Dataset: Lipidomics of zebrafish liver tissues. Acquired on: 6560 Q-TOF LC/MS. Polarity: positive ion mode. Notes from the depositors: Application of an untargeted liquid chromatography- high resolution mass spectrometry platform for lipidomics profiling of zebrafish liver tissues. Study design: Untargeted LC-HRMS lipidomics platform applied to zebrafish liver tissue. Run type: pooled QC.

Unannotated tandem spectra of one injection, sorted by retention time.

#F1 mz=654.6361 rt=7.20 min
71.0841 (168), 175.1452 (103), 299.2564 (337), 327.2872 (184), 341.0162 (113), 355.3170 (494), 367.3181 (628), 381.3375 (97), 395.3559 (120), 430.0859 (210), 431.0875 (256), 534.9595 (156), 619.5626 (999), 620.4325 (43), 620.5732 (476), 636.6302 (420), 637.0632 (76), 637.1088 (114), 654.6392 (705)

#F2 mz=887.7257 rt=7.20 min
89.0607 (336), 91.0532 (84), 221.0830 (144), 263.2366 (172), 266.9990 (132), 280.2342 (58), 337.2328 (110), 490.0493 (63), 511.3837 (84), 568.4551 (115), 571.4730 (200), 572.4764 (105), 573.4803 (237), 574.4869 (228), 575.5093 (103), 587.4648 (125), 589.4839 (215), 590.0810 (163), 590.4793 (70), 592.5027 (299), 605.4706 (44), 615.5007 (111), 616.4969 (66), 618.5145 (136), 627.5358 (108), 631.4853 (120), 725.6780 (215), 852.7032 (147), 853.7229 (44), 870.6445 (27), 887.7280 (999)

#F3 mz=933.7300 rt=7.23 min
265.2012 (78), 270.3109 (239), 550.4612 (125), 580.0871 (47), 589.4857 (51), 597.4805 (93), 599.4990 (287), 620.5660 (114), 633.5883 (39), 636.5244 (116), 637.4762 (64), 659.4637 (33), 663.4999 (106), 663.6906 (28), 848.6407 (71), 899.6985 (174), 915.7200 (44), 917.7313 (61), 933.7164 (999)

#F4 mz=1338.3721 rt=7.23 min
75.0564 (113), 221.0829 (514), 223.0619 (92), 223.0847 (214), 281.0488 (596), 283.0472 (63), 297.0804 (111), 341.0145 (97), 343.0133 (72), 355.0695 (773), 356.0727 (365), 357.0660 (245), 371.0987 (729), 372.1015 (390), 373.0976 (51), 418.0304 (87), 429.0870 (999), 430.0851 (153), 431.0849 (260), 433.0838 (38), 445.1216 (299), 446.1256 (68), 447.1164 (74), 489.0620 (81), 503.1068 (136), 504.1142 (304), 505.0879 (73), 563.0696 (59), 566.3423 (32), 579.1014 (42), 623.0331 (111), 653.1398 (96), 729.1461 (63), 911.0463 (103), 921.1471 (76)

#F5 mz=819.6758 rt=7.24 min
119.0835 (199), 184.0724 (999), 185.0776 (357), 186.0797 (140), 264.2626 (78), 281.0513 (102), 357.0670 (211), 383.3581 (70), 432.0902 (76), 565.4732 (102), 591.4954 (90), 678.5574 (38)

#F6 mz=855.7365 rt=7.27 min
86.0938 (26), 105.0665 (61), 146.9826 (38), 147.1174 (45), 184.0719 (999), 185.0733 (91), 255.2110 (22), 264.2667 (36), 297.2479 (33), 374.2998 (27), 395.3684 (81), 397.3829 (93), 426.2136 (30), 529.4219 (27), 838.7200 (52), 855.7325 (128)

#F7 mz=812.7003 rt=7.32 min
184.0707 (999), 264.2715 (147), 517.4263 (101), 530.3185 (114), 541.4401 (52), 570.4518 (181), 595.4621 (77), 626.9647 (53), 632.6345 (181), 635.4095 (193), 651.6683 (126), 794.6884 (392), 795.6700 (113)

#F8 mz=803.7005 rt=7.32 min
89.0581 (242), 131.0716 (86), 184.0739 (999), 185.0735 (125), 222.0824 (59), 342.0115 (58), 343.0130 (38), 431.2821 (147), 490.0601 (143), 504.1175 (68), 548.4998 (40), 662.6138 (77), 663.6009 (129), 721.5690 (56), 803.6885 (74)

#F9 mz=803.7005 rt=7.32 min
87.0422 (108), 97.0265 (261), 184.0744 (774), 476.0008 (250), 662.6199 (381), 803.6926 (999)

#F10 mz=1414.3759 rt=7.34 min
221.0835 (122), 225.0602 (281), 268.9975 (66), 281.0494 (999), 282.0589 (87), 297.0850 (195), 298.0826 (55), 299.0795 (100), 337.1112 (102), 341.0154 (45), 342.9946 (121), 354.8385 (196), 355.0693 (490), 356.0674 (956), 357.0654 (127), 371.0990 (572), 372.0982 (236), 373.1017 (187), 375.1044 (85), 375.7290 (57), 415.0378 (82), 428.1096 (153), 429.0904 (320), 430.0882 (339), 446.1248 (322), 449.1087 (70), 489.0502 (59), 503.1041 (241), 504.1062 (220), 505.1065 (170), 506.1011 (147), 535.9703 (59), 590.0947 (121), 637.0827 (82), 638.0936 (100), 852.6972 (106)

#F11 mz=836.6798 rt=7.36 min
137.1061 (238), 184.0718 (608), 185.0757 (47), 189.1654 (154), 199.1521 (201), 201.1642 (110), 210.0978 (312), 231.1749 (138), 239.1765 (103), 285.2432 (131), 356.0685 (141), 473.3734 (118), 515.4085 (332), 523.4750 (999), 524.9951 (91), 537.3959 (159), 541.4277 (414), 543.4479 (102), 551.4993 (70), 563.4630 (620), 565.4801 (101), 571.4679 (587), 572.4742 (258), 573.4935 (103), 591.4977 (685), 592.4454 (150), 592.5031 (116), 651.5408 (426), 652.5396 (154), 654.6107 (134), 778.5187 (115), 778.6033 (280)

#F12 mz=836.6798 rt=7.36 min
107.0835 (197), 159.1141 (423), 184.0764 (271), 237.2229 (252), 355.0720 (49), 356.0697 (101), 491.4136 (90), 517.4282 (68), 523.4749 (354), 537.4515 (150), 544.4536 (78), 545.4507 (264), 547.4744 (184), 549.4907 (118), 551.5072 (80), 563.4664 (198), 567.4416 (205), 569.4565 (92), 571.4694 (307), 574.4764 (113), 575.5052 (105), 577.5164 (196), 591.4957 (272), 602.5074 (148), 652.5381 (224), 775.0705 (200), 778.5995 (167), 819.7102 (155), 836.6754 (999)

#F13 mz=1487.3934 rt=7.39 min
221.0836 (262), 222.0860 (300), 223.0774 (301), 281.0468 (238), 282.0458 (41), 283.0507 (105), 297.1040 (174), 341.0197 (577), 355.0684 (924), 356.0709 (457), 357.0659 (310), 358.1087 (213), 371.0984 (623), 372.1025 (211), 429.0865 (999), 431.0814 (434), 433.0818 (38), 445.1192 (395), 446.1233 (273), 447.1150 (191), 474.9976 (67), 489.0585 (144), 492.0525 (122), 503.1063 (240), 504.1056 (127), 505.0901 (171), 506.1074 (105), 507.1006 (56), 519.1349 (260), 564.0748 (123), 577.1279 (83), 580.1143 (59), 594.1448 (64), 949.1649 (72), 1098.8699 (310), 1171.4905 (104)

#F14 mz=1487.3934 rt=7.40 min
76.0736 (126), 223.0812 (102), 251.9637 (145), 281.0897 (170), 355.0715 (999), 356.0735 (128), 371.0929 (137), 372.0981 (271), 430.0936 (107), 445.1155 (351), 446.1116 (114), 447.0897 (85), 447.1149 (123), 448.1181 (50), 503.0984 (252), 504.1056 (87), 519.1331 (243), 563.0540 (43), 742.1994 (35), 1039.2383 (98), 1095.2390 (192)

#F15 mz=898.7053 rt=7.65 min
67.0516 (341), 122.1035 (526), 123.1170 (901), 186.1419 (294), 276.1646 (452), 291.2384 (287), 382.3079 (387), 458.3618 (289), 574.4942 (479), 576.4924 (810), 597.4821 (252), 598.4815 (349), 600.5100 (980), 601.5197 (352), 602.5118 (274), 603.5198 (451), 604.5346 (428), 621.4877 (629), 757.6039 (400), 881.7370 (999), 882.7212 (270)

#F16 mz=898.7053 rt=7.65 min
595.4769 (75), 600.5040 (164), 602.5117 (213), 782.6419 (147), 881.7484 (142), 882.7502 (386), 898.6944 (999)

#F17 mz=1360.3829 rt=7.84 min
221.0824 (294), 222.0817 (212), 223.0669 (333), 281.0497 (559), 282.0495 (161), 283.0471 (216), 296.1058 (157), 297.0810 (119), 298.0866 (89), 299.0757 (211), 341.0164 (181), 341.1738 (54), 355.0683 (999), 355.7922 (181), 356.0688 (330), 369.1229 (97), 371.1012 (750), 371.3129 (68), 372.0989 (790), 373.0989 (128), 429.0911 (958), 430.0845 (242), 431.0799 (366), 445.1181 (871), 446.0233 (60), 446.1225 (310), 447.1185 (73), 451.7853 (123), 503.1011 (408), 504.0992 (141), 519.1232 (65), 743.1832 (87)

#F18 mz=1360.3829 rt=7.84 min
221.0831 (317), 268.0038 (77), 281.0487 (570), 282.0517 (182), 283.0522 (132), 295.0977 (49), 354.9398 (62), 355.0657 (531), 356.0722 (87), 371.0992 (939), 372.0982 (519), 373.1017 (321), 429.0856 (999), 430.0978 (111), 430.9156 (182), 445.1201 (901), 446.1216 (522), 447.1197 (282), 504.0982 (213), 522.1314 (204), 652.1537 (137)

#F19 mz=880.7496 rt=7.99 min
578.5220 (171), 579.5251 (450), 580.5245 (999), 604.5369 (83), 606.5370 (119), 607.5482 (229)

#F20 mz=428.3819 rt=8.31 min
71.0844 (164), 95.0845 (100), 111.1165 (80), 163.1116 (463), 165.0911 (999), 175.1088 (95), 177.0892 (107), 177.1254 (73), 179.1060 (59), 187.1103 (59), 205.1231 (74), 219.1359 (170), 267.2673 (32), 275.2004 (135), 277.1400 (92), 279.1897 (109), 289.2140 (59), 303.2312 (100), 317.2477 (109), 350.2023 (34), 387.3233 (49), 401.3435 (132), 411.3587 (36)

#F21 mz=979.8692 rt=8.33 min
189.0909 (543), 221.0861 (138), 261.2146 (288), 281.0483 (999), 295.1012 (266), 341.0173 (189), 355.0659 (411), 383.2612 (72), 429.0898 (212), 447.1212 (106), 461.2673 (135), 503.1015 (217), 623.5714 (173), 634.5939 (795), 680.5663 (237), 979.8657 (156)

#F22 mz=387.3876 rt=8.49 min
91.0547 (999), 296.3306 (914), 297.6740 (21), 326.3351 (58)

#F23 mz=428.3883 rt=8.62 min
97.0976 (194), 141.0279 (366), 223.1301 (852), 285.0774 (410), 298.3470 (999), 339.1375 (915), 341.0146 (385)

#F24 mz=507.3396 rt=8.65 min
73.0654 (310), 135.0804 (211), 175.1088 (95), 209.1164 (566), 251.1639 (999), 281.1758 (265), 373.2239 (112), 431.2383 (55), 447.3390 (68)

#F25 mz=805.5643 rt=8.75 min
184.0734 (999), 332.1812 (137), 510.4524 (129), 592.3694 (77), 594.9297 (33)

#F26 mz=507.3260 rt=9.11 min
76.0749 (136), 173.0953 (49), 175.1083 (32), 191.1010 (219), 196.1060 (53), 209.1161 (666), 251.1627 (999), 263.2727 (41), 272.0876 (229), 445.2262 (78), 446.2524 (92), 449.2531 (146)

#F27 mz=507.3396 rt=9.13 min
73.0635 (492), 135.0773 (319), 191.1069 (105), 209.1182 (710), 226.2541 (55), 251.1640 (999), 270.3157 (225), 281.1746 (141), 383.0547 (161)

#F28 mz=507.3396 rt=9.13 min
73.0634 (80), 173.0960 (370), 175.1101 (188), 209.1167 (936), 251.1662 (999), 491.3074 (77)

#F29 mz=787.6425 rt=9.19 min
87.0453 (173), 125.0575 (78), 159.1149 (44), 184.0728 (999), 185.0732 (231)

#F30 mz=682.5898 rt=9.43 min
89.0047 (152), 105.0685 (143), 114.0643 (62), 115.0206 (704), 143.0164 (999), 161.0292 (51), 211.1308 (86), 385.3087 (172), 413.3042 (62), 465.4879 (65)

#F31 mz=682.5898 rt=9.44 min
115.0197 (99), 143.0155 (565), 161.0240 (43), 183.1001 (22), 219.1762 (62), 337.2726 (157), 371.1599 (40), 413.3081 (999), 413.7418 (34), 572.9777 (100), 573.9440 (60)

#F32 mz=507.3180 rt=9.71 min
73.0634 (138), 191.1064 (26), 209.1197 (188), 251.1638 (999), 281.1696 (119), 309.1849 (62), 326.2036 (336), 341.1692 (112), 417.2225 (112)

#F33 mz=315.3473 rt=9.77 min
141.0576 (77), 146.1047 (196), 297.3307 (82), 315.3453 (999)

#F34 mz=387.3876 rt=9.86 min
65.0394 (42), 71.0850 (47), 89.0608 (64), 91.0544 (999), 243.1661 (23), 266.2449 (22), 296.3318 (678), 329.2219 (61)

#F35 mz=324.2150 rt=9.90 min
139.1134 (187), 202.1060 (98), 209.1156 (999), 211.1527 (51), 217.1979 (393)

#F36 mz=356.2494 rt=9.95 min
114.0546 (867), 281.1771 (207), 325.2110 (223), 339.2279 (999)

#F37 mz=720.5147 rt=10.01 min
181.1212 (566), 219.1002 (251), 251.1686 (999), 329.1637 (172), 337.2693 (161), 369.3491 (378), 471.2275 (275), 570.3112 (361), 579.5374 (354), 720.5229 (122)

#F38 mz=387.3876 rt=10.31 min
65.0395 (28), 89.0615 (87), 91.0541 (999), 296.3317 (795)

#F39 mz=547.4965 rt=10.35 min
89.0606 (43), 100.1108 (101), 101.1142 (120), 107.0487 (999), 149.0586 (815), 167.0696 (110), 183.1009 (44), 205.1214 (85), 245.1205 (23), 257.2503 (42), 345.2378 (38), 419.2469 (29), 419.3518 (942), 473.9710 (59), 475.4184 (316)

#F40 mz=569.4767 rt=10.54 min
89.0610 (113), 125.0588 (289), 133.0850 (552), 155.0687 (207), 175.1123 (117), 177.1104 (209), 223.0949 (463), 283.1796 (458), 327.2017 (218), 371.2244 (999), 388.2831 (113), 435.2690 (165), 553.4252 (111), 569.4828 (306)
